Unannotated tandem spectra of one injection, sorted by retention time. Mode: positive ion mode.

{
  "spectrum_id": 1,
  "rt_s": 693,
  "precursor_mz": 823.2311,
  "mz": [123.0419, 137.0601, 138.0655, 165.0532, 181.0820, 197.0800, 209.0780, 211.0931, 221.1153, 237.1046, 255.1214, 267.1205, 271.1190, 295.1526, 385.1796, 387.2072, 459.2205, 744.8495, 745.1810, 745.5201, 802.5217, 808.2161, 819.4061, 819.5388, 820.2683, 820.5460, 821.3798, 821.4798, 821.5511, 821.5985, 821.6547, 823.2294],
  "intensity": [12, 6, 6, 7, 10, 9, 6, 9, 6, 5, 10, 8, 8, 7, 11, 5, 6, 7, 15, 7, 7, 5, 5, 5, 5, 5, 6, 7, 5, 5, 8, 1000]
}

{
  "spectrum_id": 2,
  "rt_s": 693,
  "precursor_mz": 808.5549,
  "mz": [123.0412, 137.0566, 181.0846, 197.0760, 211.0941, 226.9523, 237.1114, 251.1281, 255.1199, 387.1980, 403.1938, 443.2246, 744.8497, 745.1871, 745.5138, 759.5179, 759.8549, 760.1963, 760.5219, 805.6412, 806.0640, 806.2804, 806.3914, 808.5549],
  "intensity": [11, 6, 6, 7, 7, 11, 7, 6, 7, 6, 8, 5, 10, 10, 8, 9, 19, 18, 7, 7, 5, 9, 8, 1000]
}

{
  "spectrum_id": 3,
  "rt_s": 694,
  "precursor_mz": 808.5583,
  "mz": [123.0416, 181.0849, 193.0845, 197.0800, 226.9550, 253.1084, 461.2381, 744.8453, 745.1801, 745.5197, 759.5261, 759.8591, 760.1973, 760.5337, 806.3951, 808.5582],
  "intensity": [8, 9, 6, 8, 10, 6, 6, 9, 9, 9, 7, 18, 11, 9, 7, 1000]
}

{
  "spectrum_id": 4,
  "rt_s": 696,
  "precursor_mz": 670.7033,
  "mz": [121.0623, 123.0421, 137.0585, 153.0553, 177.0903, 181.0844, 195.1003, 197.0803, 209.0814, 223.0951, 237.1124, 239.1241, 251.1252, 253.1054, 253.1464, 255.1210, 271.1134, 279.1218, 293.1426, 295.1542, 307.1571, 309.1703, 311.1499, 313.1642, 329.1600, 349.1964, 351.1817, 353.1663, 353.1918, 367.1818, 369.1928, 381.1900, 385.1855, 397.1891, 667.7924, 670.7047],
  "intensity": [27, 122, 26, 23, 35, 50, 58, 43, 48, 48, 96, 25, 34, 50, 31, 64, 26, 24, 24, 39, 24, 26, 68, 53, 80, 25, 30, 33, 28, 46, 33, 33, 32, 24, 47, 1000]
}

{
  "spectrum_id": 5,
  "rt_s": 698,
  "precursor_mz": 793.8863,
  "mz": [123.0426, 137.0594, 179.0715, 181.0840, 193.0854, 197.0780, 209.0807, 223.0976, 226.9579, 237.1127, 251.1294, 295.1593, 369.1950, 403.1963, 415.2026, 744.8528, 745.1846, 745.5211, 745.8555, 746.2162, 773.5220, 791.2849, 791.4109, 791.5375, 793.8876],
  "intensity": [11, 9, 6, 6, 5, 10, 7, 7, 6, 5, 5, 7, 5, 6, 6, 31, 46, 28, 13, 7, 8, 10, 7, 7, 1000]
}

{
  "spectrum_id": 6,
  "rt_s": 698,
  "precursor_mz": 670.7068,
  "mz": [123.0422, 137.0577, 179.0696, 181.0865, 183.0660, 193.0841, 195.1034, 197.0803, 209.0815, 211.0966, 221.1169, 223.0963, 235.1327, 237.1122, 251.1279, 253.1108, 253.1452, 255.1227, 267.1241, 293.1393, 295.1529, 307.1595, 311.1483, 313.1671, 323.1494, 325.1641, 329.1608, 337.1676, 351.1809, 355.1810, 369.1938, 385.1907, 387.2075, 667.4635, 668.4572, 670.7055],
  "intensity": [115, 42, 31, 88, 37, 42, 30, 81, 45, 25, 40, 33, 26, 78, 38, 48, 26, 43, 28, 28, 77, 23, 43, 36, 32, 25, 66, 29, 23, 26, 41, 53, 30, 31, 34, 1000]
}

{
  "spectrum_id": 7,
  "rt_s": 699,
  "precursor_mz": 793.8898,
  "mz": [123.0449, 137.0604, 159.0412, 181.0868, 195.1019, 197.0820, 209.0828, 226.9533, 255.1238, 279.1563, 744.8534, 745.1882, 745.5213, 745.8600, 746.1896, 751.7634, 791.3768, 791.5303, 793.8896],
  "intensity": [7, 5, 5, 8, 10, 6, 6, 6, 6, 5, 24, 29, 19, 14, 7, 5, 5, 7, 1000]
}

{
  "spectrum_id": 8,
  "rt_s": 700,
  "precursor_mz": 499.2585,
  "mz": [90.9774, 121.0612, 123.0434, 137.0593, 158.9659, 163.0753, 165.0544, 179.0711, 181.0853, 183.0683, 193.0844, 195.1013, 197.0814, 207.1030, 209.0809, 211.0982, 221.1171, 226.9561, 235.1344, 237.1136, 251.1269, 253.1094, 253.1430, 255.1235, 293.1421, 293.1772, 295.1568, 309.1727, 311.1526, 367.1803, 369.1960, 496.3398, 496.8398, 497.2815, 497.3535, 499.2574],
  "intensity": [257, 208, 1000, 440, 337, 247, 185, 344, 496, 162, 291, 355, 292, 146, 258, 169, 268, 373, 249, 463, 187, 197, 158, 211, 179, 169, 217, 167, 172, 145, 170, 252, 179, 270, 154, 252]
}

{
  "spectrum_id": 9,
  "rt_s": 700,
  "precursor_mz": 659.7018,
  "mz": [123.0430, 137.0599, 153.0495, 159.0437, 181.0865, 193.0857, 195.1028, 197.0812, 209.0807, 211.0952, 223.0953, 226.9529, 237.1142, 251.0940, 253.1076, 255.1249, 267.1221, 271.1192, 295.1556, 309.1357, 311.1496, 313.1651, 325.1648, 327.1778, 329.1603, 330.1685, 341.1632, 369.1975, 385.1943, 387.2022, 399.2018, 656.6158, 657.3755, 657.5114, 657.6151, 659.7015],
  "intensity": [82, 23, 22, 20, 66, 30, 46, 58, 32, 46, 22, 24, 52, 28, 42, 81, 27, 20, 41, 25, 25, 52, 24, 22, 55, 26, 40, 26, 24, 22, 29, 226, 41, 41, 79, 1000]
}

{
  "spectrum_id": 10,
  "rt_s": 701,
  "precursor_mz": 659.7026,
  "mz": [121.0639, 123.0425, 132.9888, 137.0599, 179.0688, 179.1054, 181.0852, 193.0876, 197.0802, 209.0805, 211.0992, 221.1182, 223.0973, 235.1330, 251.1307, 253.1123, 253.1442, 255.1254, 267.1223, 281.1415, 295.1525, 309.1711, 311.1523, 313.1650, 323.1513, 325.1675, 329.1623, 341.1587, 355.1775, 385.1876, 656.6144, 657.3605, 657.4374, 657.5034, 657.6117, 659.7006],
  "intensity": [25, 124, 31, 56, 24, 30, 70, 40, 68, 53, 51, 33, 31, 24, 28, 36, 26, 59, 49, 37, 37, 25, 35, 31, 29, 39, 73, 52, 29, 36, 215, 25, 29, 26, 106, 1000]
}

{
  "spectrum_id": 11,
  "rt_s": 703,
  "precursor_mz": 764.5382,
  "mz": [123.0432, 137.0570, 179.0692, 181.0854, 195.1015, 197.0807, 209.0806, 211.0970, 223.0971, 237.1130, 251.1273, 255.1233, 269.1423, 271.1259, 329.1613, 369.1903, 387.2066, 403.2030, 729.0009, 729.2435, 729.5001, 744.8586, 745.1888, 745.5215, 745.8580, 761.3993, 761.4512, 761.5103, 762.0170, 762.2681, 762.5209, 762.7736, 763.0148, 764.5372],
  "intensity": [9, 7, 7, 12, 7, 9, 6, 9, 6, 9, 6, 10, 6, 6, 6, 7, 6, 7, 6, 9, 6, 25, 32, 25, 8, 6, 5, 6, 16, 20, 16, 11, 6, 1000]
}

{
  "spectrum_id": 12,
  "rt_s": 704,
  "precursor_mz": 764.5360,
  "mz": [123.0426, 137.0598, 181.0853, 197.0788, 226.9547, 237.1122, 255.1231, 295.1557, 329.1603, 443.2310, 729.2419, 729.5024, 744.8562, 745.1853, 751.2614, 762.2634, 762.4020, 762.5085, 762.7617, 764.5363],
  "intensity": [8, 8, 6, 7, 8, 7, 6, 5, 9, 5, 6, 9, 11, 14, 6, 8, 5, 13, 8, 1000]
}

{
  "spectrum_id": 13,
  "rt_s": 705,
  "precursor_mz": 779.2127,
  "mz": [123.0431, 137.0581, 181.0859, 197.0814, 209.0814, 211.0959, 223.0982, 253.1474, 255.1226, 271.1191, 307.1522, 325.1708, 329.1614, 403.2003, 764.2087, 776.7727, 777.0250, 777.2784, 779.2114],
  "intensity": [12, 9, 10, 9, 7, 5, 5, 7, 12, 8, 5, 6, 11, 7, 6, 12, 6, 7, 1000]
}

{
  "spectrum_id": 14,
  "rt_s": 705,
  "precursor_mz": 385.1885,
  "mz": [121.0631, 122.0342, 122.0670, 123.0422, 125.0205, 137.0575, 163.0730, 165.0512, 177.0914, 179.0713, 179.1055, 181.0471, 181.0852, 183.0644, 184.0682, 191.0686, 193.0847, 195.1010, 197.0811, 209.0804, 211.0982, 221.1176, 223.0963, 225.0754, 237.1145, 238.1133, 251.0907, 251.1372, 253.1064, 255.1234, 255.1571, 256.1258, 293.1422, 311.1475, 383.2101, 385.1878],
  "intensity": [291, 57, 90, 621, 95, 151, 127, 109, 93, 203, 83, 75, 267, 598, 74, 67, 126, 190, 202, 93, 61, 76, 178, 75, 256, 66, 77, 67, 184, 1000, 64, 63, 69, 76, 158, 139]
}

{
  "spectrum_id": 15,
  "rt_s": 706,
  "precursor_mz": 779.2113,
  "mz": [123.0428, 132.9889, 137.0592, 181.0825, 195.1008, 197.0778, 209.0803, 223.0954, 226.9561, 237.1119, 251.1251, 255.1256, 267.1259, 309.1350, 381.1974, 403.1975, 473.2445, 776.4973, 776.7763, 777.0223, 777.2826, 777.3882, 777.4672, 777.5278, 779.2116],
  "intensity": [13, 6, 8, 5, 10, 10, 9, 6, 6, 7, 6, 10, 7, 5, 5, 8, 5, 7, 20, 11, 11, 9, 6, 10, 1000]
}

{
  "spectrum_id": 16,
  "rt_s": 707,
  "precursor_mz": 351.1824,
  "mz": [121.0635, 123.0434, 125.0208, 137.0561, 163.0731, 165.0558, 177.0882, 179.0702, 181.0856, 183.0632, 193.0843, 195.0996, 209.0849, 221.0802, 221.1156, 223.0978, 233.1243, 235.0951, 235.1302, 237.1107, 263.1270, 265.1135, 265.1454, 277.1422, 279.1548, 291.1216, 291.1619, 293.1379, 293.1741, 295.1555, 331.1895, 349.1321, 349.1877, 349.2405, 349.2769, 351.1860],
  "intensity": [25, 57, 23, 21, 42, 19, 25, 68, 42, 21, 82, 40, 50, 27, 50, 87, 21, 43, 62, 38, 24, 22, 23, 19, 24, 37, 45, 117, 46, 40, 22, 26, 1000, 23, 19, 110]
}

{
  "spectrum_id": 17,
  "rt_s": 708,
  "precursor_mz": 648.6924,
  "mz": [123.0431, 137.0571, 165.0543, 179.1069, 181.0848, 183.0660, 193.0839, 195.1039, 197.0777, 209.0787, 211.0937, 221.1197, 223.0960, 226.9510, 237.1122, 249.1146, 253.1074, 253.1401, 255.1229, 267.1208, 269.1381, 295.1541, 325.1672, 329.1597, 341.1633, 343.1783, 345.1547, 369.1899, 385.1837, 612.4154, 645.4972, 645.5450, 648.6929],
  "intensity": [143, 57, 29, 38, 108, 50, 38, 52, 116, 39, 59, 31, 36, 37, 82, 38, 56, 30, 88, 60, 63, 47, 61, 164, 84, 37, 51, 38, 35, 39, 33, 38, 1000]
}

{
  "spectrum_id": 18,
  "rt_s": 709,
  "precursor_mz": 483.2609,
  "mz": [121.0628, 123.0422, 137.0574, 163.0738, 164.0814, 165.0535, 177.0907, 179.0681, 179.1054, 181.0854, 191.1041, 193.0857, 195.1009, 197.0809, 207.1002, 209.0815, 211.0965, 223.0973, 235.1286, 237.1108, 239.0918, 251.0909, 253.1089, 255.1218, 277.1458, 279.1577, 281.1385, 291.1570, 293.1375, 293.1754, 295.1531, 309.1667, 351.1815, 353.1995, 481.2680, 483.2592],
  "intensity": [272, 1000, 331, 260, 170, 310, 264, 299, 153, 528, 151, 359, 379, 214, 164, 486, 172, 420, 261, 781, 159, 149, 187, 262, 214, 151, 212, 159, 169, 165, 328, 159, 207, 159, 491, 321]
}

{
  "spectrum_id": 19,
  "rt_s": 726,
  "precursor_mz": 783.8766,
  "mz": [123.0423, 137.0569, 181.0823, 195.0982, 197.0781, 209.0799, 211.0963, 223.0934, 226.9522, 235.1308, 237.1136, 255.1199, 295.1528, 307.1570, 309.1671, 353.1610, 365.1928, 387.2015, 780.2708, 780.5278, 781.3702, 781.4061, 781.5207, 781.6905, 781.7570, 783.8751],
  "intensity": [15, 10, 10, 8, 9, 8, 6, 8, 9, 7, 7, 7, 9, 7, 7, 5, 5, 5, 5, 8, 5, 6, 16, 7, 5, 1000]
}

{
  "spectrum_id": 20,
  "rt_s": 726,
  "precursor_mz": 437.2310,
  "mz": [121.0633, 123.0422, 137.0568, 163.0733, 164.0797, 165.0562, 177.0876, 179.0682, 179.1040, 181.0845, 184.8929, 193.0825, 195.0983, 197.0772, 207.0989, 209.0782, 221.1195, 223.0974, 235.1309, 237.1079, 249.1101, 251.0916, 251.1259, 252.8744, 253.1094, 253.1423, 263.1573, 267.1205, 307.1472, 311.1470, 321.1681, 333.2053, 435.2159, 435.2645, 435.3074, 437.2369],
  "intensity": [37, 108, 22, 21, 28, 22, 28, 30, 28, 44, 20, 77, 27, 24, 21, 88, 21, 32, 49, 57, 23, 30, 30, 20, 29, 20, 20, 40, 24, 27, 20, 21, 82, 59, 24, 1000]
}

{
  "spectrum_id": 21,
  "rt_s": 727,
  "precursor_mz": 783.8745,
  "mz": [123.0419, 137.0564, 181.0834, 195.0997, 197.0760, 223.0945, 226.9529, 237.1099, 251.1257, 253.1410, 255.1202, 310.9302, 311.1465, 329.1561, 369.1912, 399.2027, 423.1899, 780.2759, 781.4323, 781.5295, 781.7292, 783.8751],
  "intensity": [12, 9, 7, 18, 7, 5, 6, 9, 6, 7, 11, 7, 6, 7, 8, 5, 6, 7, 8, 14, 9, 1000]
}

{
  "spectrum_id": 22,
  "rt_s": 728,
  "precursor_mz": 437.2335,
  "mz": [121.0620, 123.0414, 137.0559, 147.0009, 177.0907, 181.0827, 183.0634, 184.8894, 191.0678, 193.0822, 195.1001, 197.0813, 205.0807, 209.0764, 221.1182, 223.0934, 235.0953, 235.1306, 237.1097, 251.0929, 251.1259, 253.1061, 255.1211, 263.1247, 265.1055, 267.1207, 277.1392, 277.1772, 295.1526, 305.1464, 309.1622, 367.1718, 377.2382, 435.2263, 435.3105, 437.2372],
  "intensity": [50, 122, 26, 23, 26, 55, 22, 26, 20, 64, 37, 23, 19, 55, 28, 20, 18, 23, 72, 28, 67, 27, 43, 23, 20, 27, 24, 19, 28, 21, 23, 23, 29, 72, 31, 1000]
}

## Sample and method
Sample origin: Mus musculus
MS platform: maXis
Preparation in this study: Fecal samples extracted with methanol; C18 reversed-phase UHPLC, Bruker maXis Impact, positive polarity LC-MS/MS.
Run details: material: feces; method: C18 RP-UHPLC, positive mode, maXis Impact; extract: methanol
Dataset: SEED Mouse Fecal
